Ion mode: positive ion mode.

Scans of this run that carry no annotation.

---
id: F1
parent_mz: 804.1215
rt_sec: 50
mz: [181.0846,183.0990,184.1049,300.9260,430.9113,446.9304,447.9131,510.9254,602.0629,613.5553,630.9195,644.0194,644.9940,647.0820]
intensity: [0.13,1.00,0.29,0.07,0.07,0.09,0.07,0.07,0.06,0.06,0.07,0.08,0.06,0.06]

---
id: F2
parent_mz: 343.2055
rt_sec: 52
mz: [143.1026,157.0803,165.0512,181.0807,183.0759,183.0999,184.1021,185.0637,191.0821,213.0767,215.0580,233.0771,275.0146,280.1371]
intensity: [0.06,0.05,0.06,0.19,0.17,1.00,0.31,0.05,0.09,0.07,0.05,0.07,0.06,0.05]

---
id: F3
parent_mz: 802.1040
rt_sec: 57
mz: [179.0548,181.0822,182.0926,183.1004,184.1014,256.9655,341.0393,403.9312,446.7563,488.3705,537.8141,644.0041,677.7588,693.4377]
intensity: [0.07,0.60,0.07,1.00,0.16,0.08,0.07,0.08,0.07,0.09,0.08,0.19,0.07,0.11]

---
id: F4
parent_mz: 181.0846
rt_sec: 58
mz: [84.9611,88.9327,107.0851,123.0429,137.0636,141.9583,147.0539,150.0457,157.9731,163.0407,166.9052,170.9668,181.0810]
intensity: [0.05,0.05,0.06,0.05,0.05,0.06,0.05,0.10,0.05,0.07,0.07,0.07,1.00]

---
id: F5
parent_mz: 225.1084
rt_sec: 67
mz: [95.0836,127.0602,131.9679,140.9884,141.0950,158.9396,160.9648,162.9965,166.0582,172.9007,172.9538,173.0148,203.0373,225.1113]
intensity: [0.10,0.09,0.10,0.07,0.08,0.11,0.08,0.11,0.09,0.07,0.09,0.07,0.08,1.00]

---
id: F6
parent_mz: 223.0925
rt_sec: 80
mz: [115.9590,136.0766,153.9767,194.0520,195.0783,195.1198,199.9593,216.9608,223.0937]
intensity: [0.06,0.05,0.06,0.06,0.11,0.07,0.06,0.04,1.00]

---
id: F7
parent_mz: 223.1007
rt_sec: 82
mz: [178.0880,190.0178,206.0331,206.0845]
intensity: [0.70,0.93,0.96,1.00]

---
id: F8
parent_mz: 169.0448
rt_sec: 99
mz: [86.9660,93.0362,109.0722,127.0336,141.0535,158.9929,160.9494]
intensity: [0.18,0.20,0.36,0.17,1.00,0.23,0.23]

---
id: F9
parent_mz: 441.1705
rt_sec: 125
mz: [81.0329,134.9404,267.1289,315.0550,343.8376,350.1442,357.1681,369.0765,394.0969,395.0258,423.7065,424.7343,429.4786,441.1728]
intensity: [0.08,0.07,0.09,0.09,0.08,0.09,0.12,0.08,0.10,0.09,0.08,0.08,0.09,1.00]

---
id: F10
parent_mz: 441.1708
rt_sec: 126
mz: [109.0652,149.0925,156.0189,170.9950,185.0403,259.0820,261.0684,283.1646,326.9832,348.9848,368.4564,389.1340,434.1330,441.1680]
intensity: [0.08,0.07,0.08,0.09,0.07,0.07,0.09,0.08,0.08,0.11,0.10,0.08,0.07,1.00]

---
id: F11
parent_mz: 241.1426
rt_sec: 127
mz: [90.9446,99.0442,102.1003,125.0271,146.9945,159.9723,177.9784,180.0620,181.1221,194.0808,203.0234,223.0097,230.0693,241.1394]
intensity: [0.07,0.10,0.11,0.07,0.10,0.17,0.09,0.07,0.08,0.08,0.08,0.06,0.11,1.00]

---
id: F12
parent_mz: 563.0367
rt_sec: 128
mz: [137.0642,187.1067,195.9762,251.1319,271.0314,271.0540,293.0139,294.0168,295.0108,344.0378,345.0096,463.1330,544.1879,561.2000]
intensity: [0.06,0.08,0.07,0.07,0.08,0.07,1.00,0.16,0.08,0.06,0.10,0.08,0.06,0.07]

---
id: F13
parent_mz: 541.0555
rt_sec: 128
mz: [116.0273,124.0466,156.0113,157.0078,271.0306,272.0291,273.0273,295.1610,310.9162,413.0778,445.0849,463.4615,511.9399,512.1238]
intensity: [0.12,0.05,1.00,0.05,0.94,0.10,0.08,0.05,0.05,0.06,0.05,0.05,0.07,0.05]

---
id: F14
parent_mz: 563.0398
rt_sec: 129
mz: [156.0562,271.0275,293.0148,294.0154,295.0078,296.0087,311.0218]
intensity: [0.05,0.11,1.00,0.19,0.05,0.06,0.07]

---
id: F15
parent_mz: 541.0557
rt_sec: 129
mz: [156.0104,157.0168,235.0969,236.0008,241.1410,267.1167,269.1313,271.0323,272.0334,273.0316,314.9045,357.0120,360.9161,379.1665]
intensity: [0.44,0.05,0.05,0.06,0.05,0.06,0.11,1.00,0.17,0.06,0.05,0.05,0.05,0.06]

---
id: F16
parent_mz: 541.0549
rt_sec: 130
mz: [156.0105,269.1356,271.0328,272.0319,273.0277,281.1399,437.5148]
intensity: [0.44,0.09,1.00,0.12,0.15,0.05,0.04]

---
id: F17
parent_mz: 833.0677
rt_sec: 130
mz: [293.0134,293.3433,294.0136,294.9979,315.0006,431.9554,506.8065,563.0414,576.4270,648.6170,737.0623,801.6721]
intensity: [1.00,0.04,0.18,0.07,0.04,0.05,0.04,0.22,0.06,0.05,0.04,0.06]

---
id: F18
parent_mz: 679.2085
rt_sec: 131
mz: [84.0515,156.0350,175.1052,271.0264,376.9581,409.1834,410.1929,411.1881,437.4437,468.0697,482.1687,524.9894,546.7565,585.6713]
intensity: [0.08,0.07,0.06,0.11,0.06,1.00,0.22,0.06,0.15,0.07,0.06,0.06,0.09,0.08]

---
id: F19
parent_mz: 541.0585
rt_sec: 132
mz: [156.0108,157.0139,269.1197,271.0328,272.0307,273.0295,279.1199,283.1517,361.1161,403.0402,493.6025]
intensity: [0.43,0.06,0.05,1.00,0.13,0.06,0.05,0.05,0.04,0.05,0.05]

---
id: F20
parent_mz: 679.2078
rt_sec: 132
mz: [149.0999,157.1002,206.1305,248.0937,271.0226,294.0175,409.1827,410.1938,411.1924,413.2194,480.0153,564.3612,567.5043,578.9984]
intensity: [0.10,0.11,0.11,0.09,0.10,0.09,1.00,0.14,0.17,0.10,0.10,0.09,0.10,0.13]

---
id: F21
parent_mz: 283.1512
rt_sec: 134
mz: [160.9853,171.0040,181.9984,196.0803,219.0304,219.0425,229.0765,240.9348,254.0939,265.0475,265.1406,268.3066,281.1410,283.1487]
intensity: [0.12,0.10,0.09,0.10,0.07,0.09,0.09,0.11,0.11,0.08,0.17,0.07,0.17,1.00]

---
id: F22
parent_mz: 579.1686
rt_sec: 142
mz: [176.1087,182.0715,184.0594,199.0562,221.0821,229.0055,255.0906,306.0896,383.0888,389.0267,406.0613,449.9316,577.1913,579.1659]
intensity: [0.07,0.07,0.07,0.06,0.06,0.06,0.06,0.08,0.06,0.09,0.06,0.08,0.10,1.00]

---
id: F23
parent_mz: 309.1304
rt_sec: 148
mz: [139.0354,188.0158,203.0316,218.9215,234.0855,237.0318,255.0627,256.0909,262.0780,264.0645,292.0845,307.0042,307.1000,309.1284]
intensity: [0.09,0.07,0.08,0.09,0.15,0.07,0.09,0.08,0.08,0.09,0.09,0.13,0.12,1.00]

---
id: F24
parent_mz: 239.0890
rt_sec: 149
mz: [137.0955,168.9709,177.0594,178.0588,187.9258,194.0793,195.9854,221.1185,222.1497,235.0522,239.0901]
intensity: [0.05,0.04,0.08,0.05,0.06,0.06,0.05,0.04,0.05,0.10,1.00]

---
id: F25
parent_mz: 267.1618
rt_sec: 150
mz: [151.0459,169.0163,173.1021,190.0849,191.0676,211.0638,213.0928,224.9854,236.0527,248.0913,249.1340,251.1598,267.1584]
intensity: [0.10,0.05,0.08,0.06,0.10,0.05,0.10,0.06,0.08,0.06,0.07,0.09,1.00]

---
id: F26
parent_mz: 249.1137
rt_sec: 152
mz: [119.0860,123.1572,143.0978,157.0656,159.0799,171.0820,187.0717,193.1068,205.0983,207.0541,220.0898,233.0721,238.0159,249.1139]
intensity: [0.06,0.08,0.06,0.05,0.08,0.08,0.08,0.06,0.15,0.05,0.05,0.08,0.08,1.00]

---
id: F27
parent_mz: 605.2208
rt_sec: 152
mz: [209.9956,225.0708,237.0799,249.1124,250.1203,267.0525,307.0957,447.0265,461.1669,521.9123,563.2782,602.2170,602.7305,605.2236]
intensity: [0.05,0.04,0.04,0.05,0.05,0.08,0.04,0.05,0.05,0.05,0.05,0.07,0.07,1.00]

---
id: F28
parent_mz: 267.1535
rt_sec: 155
mz: [142.0710,151.0393,159.0820,161.0894,166.1219,189.0676,231.1377,233.0574,237.1012,241.9641,249.1118,250.1171,260.1009,267.1555]
intensity: [0.04,0.04,0.05,0.05,0.05,0.05,0.08,0.04,0.06,0.06,0.31,0.11,0.06,1.00]

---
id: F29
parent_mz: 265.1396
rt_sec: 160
mz: [89.0577,131.0650,144.0983,145.0993,149.0538,174.0952,187.0146,203.1060,215.8905,222.1419,231.9428,241.0373,249.1054,249.1515]
intensity: [0.52,0.60,0.67,0.55,0.60,0.50,0.55,0.52,1.00,0.52,0.71,0.52,0.76,0.64]

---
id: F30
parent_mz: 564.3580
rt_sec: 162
mz: [89.0605,133.0871,181.0493,205.0769,265.0716,265.1573,307.1506,335.0953,495.4336,539.0944,547.3427,547.3863,548.3260,564.3658]
intensity: [0.42,0.36,0.42,0.30,0.28,0.48,0.28,0.51,0.29,0.69,1.00,0.50,0.43,0.77]

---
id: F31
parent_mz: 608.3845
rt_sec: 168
mz: [87.0407,89.0615,133.0848,137.0611,181.0499,283.1326,309.1646,325.0988,462.6942,551.0312,563.1898,591.3608,592.3632,608.3785]
intensity: [0.20,0.29,0.43,0.25,0.22,0.19,0.22,0.31,0.21,0.21,0.27,0.32,0.29,1.00]

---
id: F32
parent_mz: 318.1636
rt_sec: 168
mz: [155.0679,160.0755,178.0428,194.1521,207.0447,228.0905,231.0560,232.1401,234.8968,252.0952,265.0854,267.0753,285.2034,318.1658]
intensity: [0.07,0.08,0.06,0.05,0.05,0.05,0.07,0.05,0.05,0.05,0.06,0.09,0.05,1.00]

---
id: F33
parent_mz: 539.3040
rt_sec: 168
mz: [123.0398,181.0513,267.1584,309.1701,327.1543,343.0991,400.1688,423.0324,434.6969,458.1558,513.0888,537.1830,537.2758,539.3022]
intensity: [0.07,0.27,0.13,0.09,0.16,0.07,0.08,0.07,0.08,0.09,0.07,0.15,0.07,1.00]

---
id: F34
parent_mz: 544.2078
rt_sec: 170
mz: [137.0610,159.0602,269.0775,295.0716,306.0229,327.1566,345.1732,413.2386,417.1024,449.1182,453.1380,462.0837,480.6608,544.2125]
intensity: [0.29,0.29,0.29,0.30,0.29,0.42,0.47,0.29,0.29,0.28,0.30,0.32,0.30,1.00]

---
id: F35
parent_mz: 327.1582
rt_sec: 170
mz: [109.0685,133.0640,137.0595,147.0846,163.0774,181.0449,200.0890,208.0664,235.1118,283.1635,291.1019,295.1353,325.1730,327.1559]
intensity: [0.09,0.11,1.00,0.12,0.34,0.16,0.08,0.09,0.10,0.08,0.08,0.09,0.29,0.71]

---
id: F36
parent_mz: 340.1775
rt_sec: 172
mz: [85.0322,125.1020,127.1099,151.0404,167.0365,181.0413,208.0513,221.0708,221.1265,247.0152,313.0534,315.0363,338.1761,340.1758]
intensity: [0.07,0.10,0.11,0.10,0.07,0.07,0.08,0.14,0.07,0.08,0.08,0.07,0.10,1.00]

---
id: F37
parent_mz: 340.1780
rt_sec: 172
mz: [153.0969,167.0716,171.0009,175.0295,180.0031,181.0426,225.0622,241.0729,268.0715,288.0855,297.0969,313.0370,318.0682,340.1800]
intensity: [0.10,0.07,0.07,0.09,0.11,0.09,0.08,0.08,0.08,0.09,0.08,0.08,0.08,1.00]

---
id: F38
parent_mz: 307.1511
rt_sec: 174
mz: [95.0543,139.0800,152.0575,249.0639,263.0799,263.1114,264.0898,267.0743,286.0889,286.9078,289.1388,301.0284,305.1304,307.1535]
intensity: [0.11,0.10,0.09,0.10,0.12,0.10,0.11,0.10,0.12,0.10,0.12,0.09,0.34,1.00]

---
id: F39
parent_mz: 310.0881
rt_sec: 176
mz: [85.0233,116.0048,171.1231,193.0430,218.0511,228.0556,234.1484,237.0171,245.0121,268.0783,277.0707,282.0556,290.7814,308.1544]
intensity: [0.48,0.50,0.58,0.62,0.52,0.56,0.58,0.67,0.54,0.50,0.73,0.54,0.50,1.00]

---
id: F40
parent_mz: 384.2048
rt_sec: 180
mz: [89.0603,131.0784,166.0917,177.1277,205.1305,206.1351,219.0257,242.1180,324.0957,345.1269,359.6851,368.1624,382.1849,384.2039]
intensity: [0.08,0.04,0.06,0.06,0.37,0.04,0.05,0.04,0.05,0.05,0.04,0.05,0.06,1.00]

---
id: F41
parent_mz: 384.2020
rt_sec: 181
mz: [80.0559,89.0567,112.9934,120.0495,155.1125,166.0908,183.1510,188.9728,205.1322,272.0806,343.6783,365.1881,382.1985,384.2049]
intensity: [0.03,0.03,0.03,0.04,0.03,0.03,0.03,0.04,0.07,0.04,0.03,0.04,0.03,1.00]

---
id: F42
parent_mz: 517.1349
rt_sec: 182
mz: [169.0561,186.0932,192.0741,203.0367,223.1396,240.9377,298.0605,305.9758,397.0823,443.1035,453.2109,496.2968,515.1699,517.1335]
intensity: [0.10,0.10,0.12,0.09,0.10,0.09,0.10,0.09,0.10,0.09,0.13,0.09,0.10,1.00]

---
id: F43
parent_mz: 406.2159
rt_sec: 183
mz: [109.0600,131.0806,159.0468,181.0877,187.1042,191.0722,193.0820,199.0036,257.9948,282.0840,343.0834,345.1180,365.1453,406.2153]
intensity: [0.07,0.06,0.10,0.06,0.06,0.06,0.06,0.06,0.06,0.06,0.06,0.06,0.06,1.00]

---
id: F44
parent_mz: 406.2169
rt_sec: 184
mz: [123.0417,133.0849,139.0285,158.0745,165.0514,167.0661,175.1029,177.0524,199.0695,221.0725,234.0893,259.0906,393.2036,406.2155]
intensity: [0.06,0.06,0.06,0.07,0.08,0.07,0.06,0.08,0.09,0.07,0.06,0.06,0.07,1.00]

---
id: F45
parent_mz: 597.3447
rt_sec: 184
mz: [151.0374,175.0356,179.1050,211.0657,215.0606,227.1030,276.1526,299.7014,465.0795,479.2459,495.5828,500.9813,547.7598,597.3503]
intensity: [0.09,0.09,0.09,0.11,0.09,0.11,0.10,0.10,0.14,0.09,0.13,0.10,0.11,1.00]

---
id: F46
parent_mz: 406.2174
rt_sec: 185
mz: [132.0973,133.0875,144.0785,156.9997,175.0960,181.0442,183.0613,192.9957,208.0495,232.1347,330.0797,383.7296,404.2038,406.2192]
intensity: [0.09,0.13,0.08,0.09,0.10,0.12,0.08,0.08,0.11,0.09,0.08,0.08,0.10,1.00]

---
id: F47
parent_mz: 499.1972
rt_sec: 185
mz: [90.0565,162.0860,181.0478,193.0826,195.1149,299.9338,363.6505,365.0603,463.1090,475.7123,485.1268,497.1716,497.2291,499.1909]
intensity: [0.06,0.07,0.18,0.07,0.06,0.06,0.06,0.07,0.07,0.07,0.06,0.09,0.09,1.00]

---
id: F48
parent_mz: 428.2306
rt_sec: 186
mz: [125.0604,137.0964,146.0571,166.0807,168.1087,262.1314,281.0869,301.0745,322.1018,350.1003,385.4651,425.7221,426.2158,428.2330]
intensity: [0.07,0.08,0.07,0.07,0.10,0.06,0.09,0.06,0.10,0.07,0.06,0.07,0.09,1.00]

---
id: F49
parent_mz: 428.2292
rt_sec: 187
mz: [89.0594,99.0414,117.0910,144.0754,166.0870,188.1074,210.1128,232.0780,234.1267,293.0140,319.1052,336.0899,426.2593,428.2315]
intensity: [0.07,0.05,0.07,0.06,0.06,0.12,0.05,0.05,0.05,0.05,0.06,0.06,0.09,1.00]

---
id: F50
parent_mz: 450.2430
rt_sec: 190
mz: [89.0605,125.0632,173.0743,193.0356,234.0276,327.0495,358.1478,363.1898,369.1702,395.3277,432.7271,447.2294,447.7368,450.2435]
intensity: [0.05,0.05,0.04,0.04,0.05,0.05,0.04,0.04,0.06,0.05,0.05,0.05,0.04,1.00]

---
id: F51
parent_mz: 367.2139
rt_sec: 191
mz: [137.0581,153.0882,167.0652,195.1025,202.0659,251.1234,265.1501,287.1167,309.1431,309.1678,310.1321,340.0080,365.1919,365.2308]
intensity: [0.33,0.35,0.42,0.30,0.30,0.70,0.25,0.26,0.29,0.55,0.34,0.25,1.00,0.45]

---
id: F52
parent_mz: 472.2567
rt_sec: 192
mz: [133.0850,165.0565,184.0143,244.9899,285.0589,332.8462,381.2058,387.0947,395.1243,408.1348,430.1717,469.2576,470.2361,472.2568]
intensity: [0.07,0.08,0.07,0.07,0.07,0.07,0.06,0.07,0.07,0.09,0.07,0.07,0.09,1.00]

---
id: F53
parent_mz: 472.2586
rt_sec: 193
mz: [115.9559,133.0892,177.1149,185.0803,188.1075,232.1428,254.1421,284.1257,308.1177,469.2679,469.7467,470.2272,470.2560,472.2604]
intensity: [0.06,0.17,0.07,0.06,0.07,0.06,0.06,0.06,0.06,0.13,0.06,0.06,0.10,1.00]

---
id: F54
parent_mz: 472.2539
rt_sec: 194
mz: [87.0310,89.0566,133.0835,169.0168,297.0740,366.0916,369.3615,393.2173,415.1871,452.2895,469.2458,469.2714,470.2565,472.2574]
intensity: [0.06,0.12,0.11,0.06,0.06,0.06,0.07,0.07,0.11,0.08,0.06,0.07,0.07,1.00]

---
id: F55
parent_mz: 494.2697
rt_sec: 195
mz: [195.9996,199.1238,223.1232,239.0706,280.9483,306.9848,326.1048,332.1214,348.0451,361.9899,362.2412,363.0759,492.2656,494.2654]
intensity: [0.06,0.07,0.08,0.06,0.06,0.06,0.07,0.06,0.08,0.06,0.06,0.07,0.15,1.00]

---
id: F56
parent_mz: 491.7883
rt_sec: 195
mz: [89.0617,144.0752,145.0629,176.0676,188.1007,210.0541,210.1171,221.1441,244.9644,278.1461,295.6935,393.0082,483.2815,491.7827]
intensity: [0.34,0.35,0.29,0.52,1.00,0.32,0.83,0.35,0.29,0.30,0.30,0.38,0.41,0.35]

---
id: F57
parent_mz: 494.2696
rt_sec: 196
mz: [89.0612,188.1013,254.1473,256.0213,345.9084,362.0120,396.9602,431.2999,483.2823,483.7810,491.2558,491.7616,492.1390,494.2706]
intensity: [0.13,0.05,0.08,0.06,0.07,0.07,0.08,0.06,0.06,0.14,0.18,0.12,0.11,1.00]

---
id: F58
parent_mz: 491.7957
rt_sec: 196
mz: [165.0554,177.1133,183.0779,216.1526,221.1418,235.0343,242.0701,252.0986,254.1167,276.1492,423.0088,436.7672,447.1004,490.2445]
intensity: [0.73,0.75,0.63,0.85,0.63,0.65,0.73,0.83,1.00,0.60,0.68,0.70,0.88,0.95]

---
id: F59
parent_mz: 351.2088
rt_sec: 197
mz: [89.0570,151.0939,194.1234,209.1285,235.0908,244.0386,272.0599,285.9717,293.1454,319.0577,326.0415,327.8930,332.0324,349.2031]
intensity: [0.28,0.26,0.22,0.32,0.22,0.35,0.27,0.22,0.36,0.29,0.24,0.28,0.28,1.00]

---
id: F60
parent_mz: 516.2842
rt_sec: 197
mz: [133.0951,177.1156,231.0288,254.1420,366.1297,368.8605,397.9037,402.3310,405.0198,443.4415,455.0772,507.0653,513.3407,516.2859]
intensity: [0.05,0.07,0.06,0.14,0.07,0.05,0.05,0.05,0.06,0.06,0.08,0.07,0.05,1.00]

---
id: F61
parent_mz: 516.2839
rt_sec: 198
mz: [89.0528,133.0889,144.0751,189.0611,219.0691,327.2061,343.1555,505.2874,505.8004,513.1492,513.2703,513.7756,514.2778,516.2861]
intensity: [0.06,0.06,0.06,0.05,0.06,0.05,0.06,0.08,0.08,0.06,0.10,0.14,0.05,1.00]

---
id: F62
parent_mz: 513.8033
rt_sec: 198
mz: [166.0876,188.0968,218.1016,235.1538,276.3171,279.1797,287.1476,342.0503,349.1399,358.0875,364.0421,424.0880,505.2898,511.2917]
intensity: [0.82,0.66,0.66,0.75,0.73,0.64,0.75,0.75,0.80,0.75,1.00,0.64,0.68,0.89]

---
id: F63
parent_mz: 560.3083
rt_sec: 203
mz: [89.0588,166.0917,177.1071,193.0770,217.0804,238.0825,396.1282,421.2485,441.3065,493.1237,543.2856,557.3045,558.3331,560.3114]
intensity: [0.08,0.10,0.12,0.09,0.09,0.10,0.10,0.08,0.12,0.09,0.13,0.18,0.12,1.00]

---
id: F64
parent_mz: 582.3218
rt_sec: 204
mz: [133.0846,184.0750,232.1295,257.0573,279.0271,311.1317,333.0550,338.0945,351.0186,480.1143,519.2705,579.3229,579.8464,582.3231]
intensity: [0.07,0.14,0.09,0.07,0.05,0.07,0.05,0.06,0.06,0.05,0.07,0.12,0.07,1.00]

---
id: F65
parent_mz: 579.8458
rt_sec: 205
mz: [131.0696,134.0901,166.9539,177.1145,216.0317,368.9410,432.2377,440.0667,471.1999,493.1273,534.9301,556.4549,571.3218,577.8856]
intensity: [0.93,0.54,0.48,0.50,0.50,0.52,0.57,0.76,0.67,0.54,0.50,0.56,1.00,0.65]

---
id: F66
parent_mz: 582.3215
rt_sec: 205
mz: [89.0624,166.1004,184.0732,219.1376,238.1815,268.1326,289.0486,379.2104,391.1908,465.1966,578.5520,579.3269,580.2201,582.3248]
intensity: [0.07,0.11,0.13,0.08,0.08,0.10,0.08,0.08,0.14,0.10,0.12,0.26,0.08,1.00]

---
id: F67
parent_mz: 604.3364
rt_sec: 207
mz: [175.0370,298.1707,336.1630,359.1787,410.0798,416.9748,458.0063,462.0628,494.0892,560.2766,593.3731,593.9987,601.3054,604.3385]
intensity: [0.11,0.08,0.09,0.09,0.13,0.12,0.09,0.09,0.08,0.09,0.12,0.11,0.10,1.00]

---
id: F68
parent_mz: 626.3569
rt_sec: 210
mz: [221.1445,289.9404,309.9584,331.9514,332.9513,456.9920,476.9959,478.9884,540.0054,541.0252,558.0150,622.0312,623.0314,624.0394]
intensity: [0.06,0.08,0.05,0.06,0.06,0.06,0.06,0.10,0.07,0.06,0.07,0.16,1.00,0.33]

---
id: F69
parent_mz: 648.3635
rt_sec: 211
mz: [89.0578,135.0708,232.1247,300.0805,335.6861,359.1098,458.0766,492.0518,512.1375,521.1051,608.0865,625.3614,637.8885,648.3594]
intensity: [0.08,0.08,0.09,0.08,0.10,0.09,0.11,0.09,0.10,0.09,0.08,0.08,0.17,1.00]

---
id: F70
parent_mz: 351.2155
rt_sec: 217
mz: [149.1308,171.1085,173.0474,198.1250,212.2101,217.9503,219.0928,227.1757,256.0482,333.1918,334.2107,338.2213,349.1953,351.2137]
intensity: [0.05,0.05,0.04,0.05,0.05,0.04,0.04,0.04,0.04,0.06,0.05,0.05,0.23,1.00]

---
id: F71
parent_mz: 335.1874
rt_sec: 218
mz: [81.0757,179.0219,187.0242,189.0357,191.0981,221.0614,227.0644,237.1163,258.9000,264.1076,267.1124,288.0529,303.1062,335.1841]
intensity: [0.11,0.07,0.08,0.09,0.08,0.07,0.06,0.07,0.06,0.07,0.10,0.08,0.08,1.00]

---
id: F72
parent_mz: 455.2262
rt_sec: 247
mz: [122.0657,125.0621,151.1119,248.2308,267.1129,275.0568,286.0463,316.0864,388.1220,406.1231,415.1396,428.0071,447.8205,455.2276]
intensity: [0.09,0.07,0.10,0.13,0.15,0.10,0.10,0.11,0.12,0.08,0.12,0.12,0.11,1.00]

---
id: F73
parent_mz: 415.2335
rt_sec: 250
mz: [125.0954,171.0941,189.1115,191.0719,215.7906,227.1294,295.1226,310.9727,377.1041,398.2276,413.1452,413.2232,413.3165,415.2350]
intensity: [0.06,0.04,0.15,0.09,0.03,0.07,0.03,0.03,0.05,0.04,0.04,0.04,0.03,1.00]

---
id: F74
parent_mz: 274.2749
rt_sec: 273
mz: [83.0222,88.0785,132.9500,147.1060,173.0429,174.9135,174.9877,204.0856,215.0239,235.0783,250.0386,251.0716,262.0601,274.2758]
intensity: [0.11,0.08,0.09,0.08,0.09,0.08,0.08,0.09,0.08,0.10,0.11,0.10,0.09,1.00]

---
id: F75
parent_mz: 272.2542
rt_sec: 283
mz: [88.0746,135.0048,139.0739,143.0849,170.9616,177.0000,188.0657,196.0154,206.9284,217.1803,254.2482,256.2677,261.1021,272.2550]
intensity: [0.64,0.48,0.44,0.42,0.56,0.66,0.38,0.40,0.40,0.40,0.42,1.00,0.46,0.50]

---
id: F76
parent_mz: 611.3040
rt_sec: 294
mz: [100.0465,125.0946,162.1207,165.0841,286.1136,349.6942,451.2407,490.2752,517.2518,547.2831,550.9666,573.0801,609.3280,611.3077]
intensity: [0.08,0.09,0.09,0.09,0.08,0.08,0.08,0.10,0.08,0.08,0.12,0.08,0.08,1.00]

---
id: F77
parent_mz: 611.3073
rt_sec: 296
mz: [97.0689,99.0808,102.0551,122.0940,238.1469,265.1563,342.9602,423.1863,515.4665,533.6537,545.0530,609.0410,609.3667,611.3063]
intensity: [0.10,0.10,0.09,0.09,0.09,0.10,0.09,0.23,0.11,0.09,0.13,0.15,0.12,1.00]

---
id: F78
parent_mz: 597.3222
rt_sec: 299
mz: [102.0684,131.0733,223.1419,234.9604,409.1846,409.2196,415.2449,437.2075,437.4990,454.6747,553.1699,556.0652,595.3295,597.3273]
intensity: [0.06,0.05,0.05,0.05,0.05,0.16,0.05,0.06,0.06,0.06,0.06,0.06,0.08,1.00]

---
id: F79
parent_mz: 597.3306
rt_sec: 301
mz: [127.0352,153.1077,183.0273,266.1459,322.1434,410.2289,437.1947,438.2024,439.1998,469.1360,594.0287,595.3419,595.3673,597.3270]
intensity: [0.13,0.11,0.10,0.08,0.08,0.13,0.40,0.11,0.08,0.08,0.08,0.10,0.08,1.00]

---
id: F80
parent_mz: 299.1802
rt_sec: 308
mz: [149.0082,151.1077,169.0991,170.0598,171.0999,173.1351,252.0941,265.0534,269.0167,273.0848,281.1848,289.1442,293.2337,299.1816]
intensity: [0.07,0.09,0.11,0.07,0.08,0.12,0.12,0.08,0.07,0.10,0.07,0.10,0.11,1.00]

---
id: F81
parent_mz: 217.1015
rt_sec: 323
mz: [95.0481,169.9778,170.9852,176.1422,181.1334,185.0846,189.0120,193.0015,194.0271,195.1113,202.0434,206.0921,217.1034]
intensity: [0.06,0.06,0.08,0.06,0.07,0.10,0.08,0.08,0.11,0.08,0.04,0.05,1.00]

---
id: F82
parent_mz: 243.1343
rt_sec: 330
mz: [136.9606,173.9984,183.1010,200.9683,205.8830,208.0569,211.0609,218.9805,220.0107,243.1339]
intensity: [0.05,0.06,0.06,0.04,0.05,0.06,0.04,0.05,0.05,1.00]

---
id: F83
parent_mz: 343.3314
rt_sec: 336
mz: [93.0734,113.0721,146.0928,282.2223,282.2789,282.3125,283.2908,302.1202,321.0561,326.3105,327.2015,337.1890,341.2028,343.3338]
intensity: [0.05,0.06,0.06,0.06,1.00,0.06,0.08,0.06,0.06,0.09,0.08,0.05,0.08,0.82]

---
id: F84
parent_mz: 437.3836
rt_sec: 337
mz: [84.9604,99.0789,157.0961,200.1406,263.0862,307.3229,326.1284,335.3054,337.0978,351.0936,365.1026,405.2090,435.3164,437.3817]
intensity: [0.09,0.06,0.15,0.11,0.09,0.07,0.11,0.11,0.07,0.09,0.07,0.07,0.27,1.00]

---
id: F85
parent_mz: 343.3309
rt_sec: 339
mz: [282.2371,282.2798,283.2811,323.1931,326.3041,341.2089,341.2677,343.3339]
intensity: [0.05,1.00,0.36,0.05,0.09,0.09,0.04,0.82]

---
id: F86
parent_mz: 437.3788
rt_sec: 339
mz: [157.0922,165.0035,215.0556,217.1831,228.2826,282.2376,295.0064,305.1937,345.2197,351.0352,376.2506,419.1648,435.3204,435.3733]
intensity: [1.00,0.35,0.43,0.36,0.36,0.35,0.46,0.40,0.43,0.49,0.39,0.47,0.88,0.42]

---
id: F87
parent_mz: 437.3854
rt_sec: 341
mz: [136.0104,145.0999,157.0961,184.0737,273.9719,314.8693,325.3227,348.6729,369.0418,393.1498,419.0380,435.3152,435.3626,437.3825]
intensity: [0.07,0.07,0.13,0.06,0.07,0.07,0.11,0.06,0.07,0.05,0.07,0.27,0.18,1.00]

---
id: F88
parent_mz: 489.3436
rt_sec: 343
mz: [240.9908,277.0095,278.0135,383.1590,401.1717,419.1784,420.1805,421.1828,437.1912,438.1945,439.1812,442.1914,487.2947,489.3426]
intensity: [0.19,0.30,0.11,0.20,0.32,1.00,0.30,0.11,0.28,0.25,0.16,0.49,0.15,0.56]

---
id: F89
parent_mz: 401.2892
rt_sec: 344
mz: [79.0573,109.0977,160.0617,199.1013,282.2782,283.2792,332.1733,344.1393,347.9861,349.6868,399.1315,399.2832,399.3321,401.2862]
intensity: [0.05,0.06,0.06,0.05,0.26,0.07,0.05,0.05,0.05,0.06,0.05,0.05,0.07,1.00]

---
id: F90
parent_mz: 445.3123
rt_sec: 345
mz: [166.0918,259.0009,383.1459,391.1124,401.1653,403.1637,419.1721,420.1768,421.1805,426.7600,437.1868,442.1973,443.3284,445.3099]
intensity: [0.10,0.13,0.11,0.09,0.39,0.12,0.27,0.09,0.09,0.09,0.43,0.27,0.15,1.00]

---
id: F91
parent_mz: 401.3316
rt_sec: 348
mz: [107.0465,149.0972,183.1327,240.0812,256.1342,277.2282,282.2784,293.2200,317.2408,344.1297,371.0208,381.0104,383.1595,383.3793]
intensity: [0.05,0.07,0.05,0.08,0.07,0.07,1.00,0.06,0.06,0.07,0.06,0.07,0.06,0.06]
